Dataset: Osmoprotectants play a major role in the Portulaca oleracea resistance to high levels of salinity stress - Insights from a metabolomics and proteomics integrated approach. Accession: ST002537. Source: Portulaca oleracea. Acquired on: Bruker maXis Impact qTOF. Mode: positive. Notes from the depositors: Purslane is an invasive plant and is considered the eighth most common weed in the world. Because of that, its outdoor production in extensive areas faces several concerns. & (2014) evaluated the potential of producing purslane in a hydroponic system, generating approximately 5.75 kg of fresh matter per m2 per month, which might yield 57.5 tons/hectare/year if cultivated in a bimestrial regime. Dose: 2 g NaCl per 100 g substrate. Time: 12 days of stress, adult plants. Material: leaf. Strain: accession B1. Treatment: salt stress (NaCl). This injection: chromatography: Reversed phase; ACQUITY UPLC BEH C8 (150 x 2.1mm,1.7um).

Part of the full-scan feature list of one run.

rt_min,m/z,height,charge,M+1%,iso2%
2.68,495.832,1.1e3,-,-,-
2.68,1222.993,9.8e2,-,-,-
2.69,592.456,1.7e3,-,-,-
2.69,774.520,1.2e3,-,-,-
2.69,310.913,1.1e3,-,-,-
2.69,789.490,9.6e2,-,-,-
2.69,459.363,8.1e2,-,-,-
2.70,837.548,1.4e3,1,61,-
2.70,782.471,1.3e3,-,-,-
2.70,855.578,9.2e2,-,-,-
2.71,476.365,2.1e3,1,49,-
2.72,773.518,2.0e3,-,-,-
2.72,285.279,1.9e3,-,-,-
2.72,581.460,1.8e3,-,-,-
2.72,854.575,1.6e3,-,-,-
2.72,695.462,1.2e3,-,-,-
2.72,393.296,9.8e2,-,-,-
2.73,340.357,1.6e3,-,-,-
2.73,673.480,1.2e3,-,-,-
2.73,502.337,1.0e3,-,-,-
2.73,587.358,1.0e3,-,-,-
2.74,767.482,2.1e3,1,52,-
2.74,471.795,1.4e3,-,-,-
2.74,1521.967,1.2e3,-,-,-
2.74,897.142,8.3e2,-,-,-
2.75,367.377,9.3e2,-,-,-
2.75,835.468,8.4e2,-,-,-
2.75,299.258,8.1e2,-,-,-
2.76,870.524,2.1e3,1,61,-
2.76,783.472,1.1e3,-,-,-
2.76,1215.746,1.0e3,-,-,-
2.76,864.586,8.6e2,-,-,-
2.77,438.379,9.2e2,-,-,-
2.77,366.373,1.8e3,-,-,-
2.77,470.333,9.1e2,-,-,-
2.78,819.513,1.9e3,1,39,-
2.78,743.540,1.7e3,-,-,-
2.78,903.456,9.6e2,-,-,-
2.78,324.152,9.3e2,-,-,-
2.79,762.551,1.2e3,-,-,-
2.79,372.320,9.0e2,-,-,-
2.80,522.597,1.1e3,-,-,-
2.81,607.291,1.6e3,1,42,-
2.81,867.619,9.8e2,-,-,-
2.81,433.332,9.7e2,-,-,-
2.81,315.156,8.4e2,-,-,-
2.82,946.647,9.4e2,-,-,-
2.82,836.607,8.8e2,-,-,-
2.82,1003.494,8.1e2,-,-,-
2.83,793.496,1.1e3,-,-,-
2.83,371.228,9.4e2,-,-,-
2.84,377.284,1.7e3,-,-,-
2.84,935.507,1.7e3,1,56,-
2.85,335.261,1.1e3,-,-,-
2.85,925.662,9.0e2,-,-,-
2.86,771.515,2.1e3,1,52,-
2.86,335.257,1.1e3,-,-,-
2.86,861.496,1.0e3,-,-,-
2.86,919.484,9.8e2,-,-,-
2.86,1345.928,9.4e2,1,106,-
2.86,601.518,8.1e2,-,-,-
2.87,577.446,2.1e3,1,50,-
2.87,436.278,1.2e3,-,-,-
2.87,337.274,1.2e3,-,-,-
2.87,341.306,8.8e2,-,-,-
2.87,476.458,8.8e2,-,-,-
2.87,297.241,8.5e2,-,-,-
2.88,597.487,1.3e3,-,-,-
2.89,393.296,1.4e3,-,-,-
2.89,1521.970,1.2e3,-,-,-
2.89,880.591,1.2e3,-,-,-
2.89,407.344,9.7e2,-,-,-
2.90,735.402,1.8e3,-,-,-
2.90,951.601,9.8e2,-,-,-
2.90,937.654,9.8e2,-,-,-
2.91,863.565,1.1e3,1,52,-
2.91,640.456,8.3e2,-,-,-
2.92,786.573,1.2e3,-,-,-
2.92,367.356,1.0e3,-,-,-
2.92,1145.822,1.2e3,1,84,-
2.93,1191.842,2.0e3,1,93,56
2.93,719.379,1.3e3,-,-,-
2.93,989.706,1.2e3,1,89,-
2.94,1170.913,1.8e3,1,83,-
2.94,681.495,1.1e3,-,-,-
2.94,415.393,1.1e3,-,-,-
2.94,664.469,8.9e2,-,-,-
2.95,955.573,1.7e3,1,64,-
2.95,1061.780,1.3e3,-,-,-
2.95,465.368,1.2e3,-,-,-
2.96,495.833,1.3e3,-,-,-
2.96,308.193,1.1e3,-,-,-
2.96,661.399,8.5e2,-,-,-
2.97,543.492,9.9e2,-,-,-
2.97,433.331,9.6e2,-,-,-
2.97,601.501,9.2e2,-,-,-
2.97,623.030,8.8e2,-,-,-
2.97,372.320,9.6e2,-,-,-
2.98,481.346,1.1e3,-,-,-
3.00,300.895,1.1e3,-,-,-
3.00,787.533,9.8e2,-,-,-
3.00,464.410,9.0e2,-,-,-
3.01,432.381,1.6e3,-,-,-
3.01,859.642,1.6e3,1,82,-
3.01,893.760,1.4e3,-,-,-
3.02,327.009,1.6e3,-,-,-
3.02,931.729,1.4e3,1,91,-
3.02,894.760,1.3e3,-,-,-
3.02,310.913,1.1e3,-,-,-
3.02,1015.758,2.0e3,1,80,-
3.03,448.388,2.2e3,-,-,-
3.04,489.806,1.6e3,-,-,-
3.04,471.795,1.4e3,-,-,-
3.04,297.878,1.1e3,-,-,-
3.04,809.577,8.4e2,-,-,-
3.04,1222.990,8.0e2,-,-,-
3.05,840.587,1.1e3,-,-,-
3.05,477.822,8.4e2,-,-,-
3.06,751.537,1.1e3,-,-,-
3.06,925.660,1.0e3,-,-,-
3.07,371.228,8.6e2,-,-,-
3.07,758.471,1.5e3,1,48,-
3.07,393.370,1.2e3,-,-,-
3.07,837.580,1.2e3,1,81,-
3.07,353.378,1.1e3,-,-,-
3.07,431.242,8.8e2,-,-,-
3.08,427.359,1.2e3,-,-,-
3.08,307.299,1.0e3,-,-,-
3.09,816.650,1.3e3,1,75,-
3.09,781.055,9.2e2,-,-,-
3.10,495.834,1.3e3,-,-,-
3.10,467.351,1.1e3,-,-,-
3.10,821.601,1.1e3,-,-,-
3.10,758.213,8.0e2,-,-,-
3.11,449.376,2.1e3,1,46,-
3.11,760.564,1.7e3,-,-,-
3.11,784.487,1.7e3,-,-,-
3.11,468.356,1.3e3,-,-,-
3.11,602.446,1.2e3,-,-,-
3.11,324.153,8.9e2,-,-,-
3.12,484.332,2.0e3,-,-,-
3.12,757.245,8.9e2,-,-,-
3.12,766.558,1.6e3,1,53,-
3.12,334.269,1.4e3,-,-,-
3.12,596.489,1.1e3,-,-,-
3.12,486.307,1.0e3,-,-,-
3.12,490.857,8.7e2,-,-,-
3.13,749.534,1.6e3,1,60,-
3.13,577.520,1.6e3,1,51,-
3.14,354.284,1.1e3,-,-,-
3.14,404.778,9.8e2,-,-,-
3.14,406.329,9.6e2,-,-,-
3.14,399.399,8.4e2,-,-,-
3.15,785.489,1.1e3,-,-,-
3.15,867.617,1.0e3,-,-,-
3.15,956.496,8.0e2,-,-,-
3.17,782.877,1.1e3,-,-,-
3.17,983.595,8.6e2,-,-,-
3.17,821.528,1.8e3,-,-,-
3.17,782.974,1.2e3,-,-,-
3.17,836.273,8.2e2,-,-,-
3.18,617.419,2.1e3,1,51,-
3.18,507.324,1.6e3,-,-,-
3.18,866.602,1.3e3,-,-,-
3.18,806.617,1.2e3,-,-,-
3.18,579.461,8.2e2,-,-,-
3.19,783.276,1.3e3,-,-,-
3.20,692.522,1.6e3,-,-,-
3.20,748.611,1.5e3,-,-,-
3.20,471.381,9.0e2,-,-,-
3.20,781.059,8.7e2,-,-,-
3.21,495.832,9.7e2,-,-,-
3.21,807.558,8.2e2,-,-,-
3.22,800.654,1.3e3,-,-,-
3.22,591.497,1.1e3,-,-,-
3.22,746.559,1.0e3,-,-,-
3.22,822.531,8.4e2,-,-,-
3.22,821.588,2.1e3,1,53,-
3.22,805.607,2.0e3,-,-,-
3.23,447.381,2.1e3,-,-,-
3.23,917.607,1.0e3,-,-,-
3.23,324.152,9.1e2,-,-,-
3.23,810.079,8.2e2,-,-,-
3.24,371.227,8.4e2,-,-,-
3.25,438.379,1.1e3,-,-,-
3.25,353.267,1.0e3,-,-,-
3.26,954.681,9.0e2,2,104,-
3.27,393.296,1.5e3,-,-,-
3.27,623.031,1.2e3,-,-,-
3.27,468.389,1.0e3,-,-,-
3.27,937.524,8.3e2,-,-,-
3.28,747.607,2.1e3,-,-,-
3.28,431.242,9.0e2,-,-,-
3.29,481.366,2.0e3,-,-,-
3.29,425.399,1.8e3,-,-,-
3.29,618.517,1.5e3,-,-,-
3.29,931.571,8.3e2,-,-,-
3.29,896.640,8.2e2,-,-,-
3.29,359.317,8.0e2,-,-,-
3.30,306.142,1.7e3,-,-,-
3.30,816.927,9.2e2,-,-,-
3.32,304.896,1.8e3,-,-,-
3.33,372.319,1.0e3,-,-,-
3.33,308.194,8.2e2,-,-,-
3.34,297.878,1.1e3,-,-,-
3.34,897.142,9.8e2,-,-,-
3.35,306.895,8.7e2,-,-,-
3.35,354.284,8.3e2,-,-,-
3.36,926.165,9.2e2,-,-,-
3.36,938.668,8.7e2,-,-,-
3.36,490.860,8.4e2,-,-,-
3.36,808.586,8.2e2,-,-,-
3.37,284.957,1.6e3,-,-,-
3.37,331.923,8.9e2,-,-,-
3.38,1013.228,8.5e2,-,-,-
3.38,778.232,8.4e2,-,-,-
3.39,360.323,1.0e3,-,-,-
3.39,810.586,8.0e2,-,-,-
3.40,768.574,1.9e3,1,42,-
3.40,393.296,1.2e3,-,-,-
3.40,738.579,1.1e3,-,-,-
3.41,751.545,2.1e3,1,69,-
3.41,777.898,8.6e2,-,-,-
3.42,773.531,1.2e3,-,-,-
3.42,957.588,9.2e2,-,-,-
3.42,816.647,8.7e2,-,-,-
3.42,579.535,1.6e3,1,55,-
3.43,550.629,1.3e3,1,44,-
3.46,772.576,1.0e3,-,-,-
3.47,438.348,1.9e3,-,-,-
3.47,797.584,1.1e3,-,-,-
3.47,436.279,8.9e2,-,-,-
3.47,720.191,8.0e2,-,-,-
3.48,455.324,1.9e3,-,-,-
3.48,471.796,1.4e3,-,-,-
3.48,485.341,1.4e3,-,-,-
3.48,858.458,1.0e3,-,-,-
3.48,681.494,9.4e2,-,-,-
3.49,509.849,9.9e2,-,-,-
3.50,482.405,1.2e3,-,-,-
3.50,828.474,1.1e3,1,67,-
3.50,838.598,1.0e3,-,-,-
3.50,896.459,9.9e2,-,-,-
3.50,754.476,8.6e2,-,-,-
3.50,377.328,8.3e2,-,-,-
3.50,324.154,8.0e2,-,-,-
3.51,397.272,9.5e2,-,-,-
3.52,719.537,1.5e3,-,-,-
3.52,481.365,1.2e3,-,-,-
3.52,439.352,1.1e3,-,-,-
3.52,456.324,8.5e2,-,-,-
3.52,322.269,2.1e3,-,-,-
3.52,322.771,1.5e3,-,-,-
3.52,631.513,1.4e3,-,-,-
3.52,443.410,1.3e3,-,-,-
3.52,421.384,9.3e2,-,-,-
3.52,431.353,8.9e2,-,-,-
3.52,850.545,8.4e2,-,-,-
3.53,549.407,1.1e3,-,-,-
3.53,954.683,9.8e2,-,-,-
3.53,806.610,9.6e2,-,-,-
3.54,652.442,1.9e3,-,-,-
3.54,759.265,1.4e3,-,-,-
3.54,758.982,1.2e3,-,-,-
3.54,388.254,1.2e3,-,-,-
3.54,439.392,1.0e3,-,-,-
3.55,821.587,9.0e2,-,-,-
3.56,797.528,2.1e3,1,67,-
3.56,758.224,1.3e3,-,-,-
3.57,744.545,1.5e3,-,-,-
3.57,758.882,1.4e3,3,97,-
3.57,664.465,9.3e2,-,-,-
3.57,653.441,8.6e2,-,-,-
3.57,900.504,8.5e2,-,-,-
3.57,797.913,8.4e2,-,-,-
3.57,485.356,8.2e2,-,-,-
3.57,604.835,8.2e2,-,-,-
3.58,371.228,9.8e2,-,-,-
3.58,925.662,8.2e2,1,74,-
3.59,1521.971,9.1e2,-,-,-
3.59,300.896,8.5e2,-,-,-
3.60,762.582,1.9e3,1,33,-
3.60,372.320,1.0e3,-,-,-
3.60,340.260,9.3e2,-,-,-
3.61,983.705,1.0e3,-,-,-
3.61,490.860,8.5e2,-,-,-
3.62,891.556,1.1e3,-,-,-
3.62,954.683,9.9e2,-,-,-
3.62,932.500,9.5e2,-,-,-
3.62,764.520,1.6e3,1,53,-
3.62,824.620,1.1e3,-,-,-
3.62,495.832,1.1e3,-,-,-
3.63,868.121,1.0e3,-,-,-
3.63,313.273,9.0e2,-,-,-
3.64,504.489,1.6e3,1,54,-
3.64,958.513,1.1e3,-,-,-
3.64,431.241,1.0e3,-,-,-
3.64,797.581,9.8e2,-,-,-
3.64,413.802,8.5e2,-,-,-
3.65,795.527,1.1e3,-,-,-
3.65,786.502,9.1e2,-,-,-
3.65,892.565,8.4e2,-,-,-
3.66,983.607,1.9e3,1,44,-
3.66,867.619,1.0e3,-,-,-
3.66,896.642,8.2e2,-,-,-
3.67,406.330,8.5e2,-,-,-
3.67,492.839,8.2e2,-,-,-
3.67,943.546,1.9e3,1,40,-
3.67,802.642,1.0e3,-,-,-
3.67,855.623,8.5e2,-,-,-
3.68,720.192,1.0e3,-,-,-
3.69,823.544,1.3e3,1,50,-
3.69,778.232,9.4e2,-,-,-
3.69,331.922,9.4e2,-,-,-
3.70,874.618,1.5e3,1,65,-
3.70,739.539,8.8e2,-,-,-
3.70,839.100,8.3e2,-,-,-
3.71,785.291,8.4e2,-,-,-
3.73,336.966,9.0e2,-,-,-
3.74,471.796,1.5e3,-,-,-
3.74,797.915,9.0e2,-,-,-
3.75,297.878,1.1e3,-,-,-
3.75,395.389,9.4e2,-,-,-
3.77,300.897,8.4e2,-,-,-
3.77,526.432,8.1e2,-,-,-
3.77,359.316,1.2e3,-,-,-
3.77,955.184,8.3e2,-,-,-
3.77,998.494,8.2e2,-,-,-
3.78,468.390,1.5e3,-,-,-
3.78,341.305,9.7e2,-,-,-
3.78,700.843,9.2e2,-,-,-
3.79,983.703,1.2e3,-,-,-
3.79,922.502,1.1e3,1,66,-
3.79,912.531,8.2e2,-,-,-
3.79,719.857,8.2e2,-,-,-
3.81,436.279,1.1e3,-,-,-
3.82,951.509,1.2e3,1,62,-
3.82,838.598,1.1e3,2,53,-
3.82,568.428,8.0e2,-,-,-
3.82,905.507,1.5e3,-,-,-
3.82,975.506,1.3e3,1,62,-
3.82,933.511,8.6e2,-,-,-
3.83,619.530,1.2e3,-,-,-
3.84,354.284,1.0e3,-,-,-
3.84,324.152,9.3e2,-,-,-
3.84,661.813,8.5e2,-,-,-
3.84,954.687,8.2e2,-,-,-
3.86,974.500,1.4e3,-,-,-
3.86,997.491,1.1e3,-,-,-
3.86,331.923,1.0e3,-,-,-
3.86,722.514,9.5e2,-,-,-
3.87,471.796,1.0e3,-,-,-
3.88,836.606,9.8e2,-,-,-
3.90,730.536,1.3e3,-,-,-
3.91,926.163,1.1e3,-,-,-
3.91,372.319,9.2e2,-,-,-
3.92,473.829,1.1e3,-,-,-
3.92,642.469,9.1e2,3,85,-
3.93,422.405,1.1e3,-,-,-
3.93,430.913,1.0e3,-,-,-
3.93,1129.308,8.2e2,-,-,-
3.94,471.343,1.8e3,-,-,-
3.94,914.724,9.9e2,-,-,-
3.94,955.182,8.4e2,-,-,-
3.95,740.595,1.2e3,1,61,-
3.95,739.538,1.2e3,-,-,-
3.95,461.363,1.2e3,-,-,-
3.95,382.412,1.2e3,-,-,-
3.95,295.299,9.9e2,-,-,-
3.95,810.079,8.4e2,-,-,-
3.95,300.896,8.0e2,-,-,-
3.96,998.754,1.3e3,-,-,-
3.96,549.406,9.5e2,-,-,-
3.96,812.614,9.3e2,-,-,-
3.97,484.332,1.7e3,-,-,-
3.97,427.357,1.4e3,-,-,-
3.97,839.101,1.1e3,-,-,-
3.97,884.750,9.8e2,-,-,-
3.98,433.331,9.6e2,-,-,-
3.98,836.273,9.1e2,-,-,-
3.98,432.281,8.1e2,-,-,-
3.99,436.278,1.0e3,-,-,-
3.99,417.373,1.0e3,-,-,-
3.99,289.288,9.1e2,-,-,-
4.00,307.299,1.6e3,-,-,-
4.00,467.350,1.6e3,-,-,-
4.00,499.356,1.2e3,-,-,-
4.00,868.122,9.7e2,-,-,-
4.01,483.381,1.1e3,-,-,-
4.01,441.370,8.2e2,-,-,-
4.01,913.704,1.0e3,-,-,-
4.02,937.566,9.8e2,-,-,-
4.02,739.202,9.4e2,-,-,-
4.05,837.557,9.3e2,-,-,-
4.05,999.757,8.6e2,-,-,-
4.05,819.665,8.5e2,-,-,-
4.06,820.542,2.1e3,1,50,-
4.07,906.624,1.0e3,-,-,-
4.07,297.243,8.7e2,-,-,-
4.07,925.656,8.6e2,-,-,-
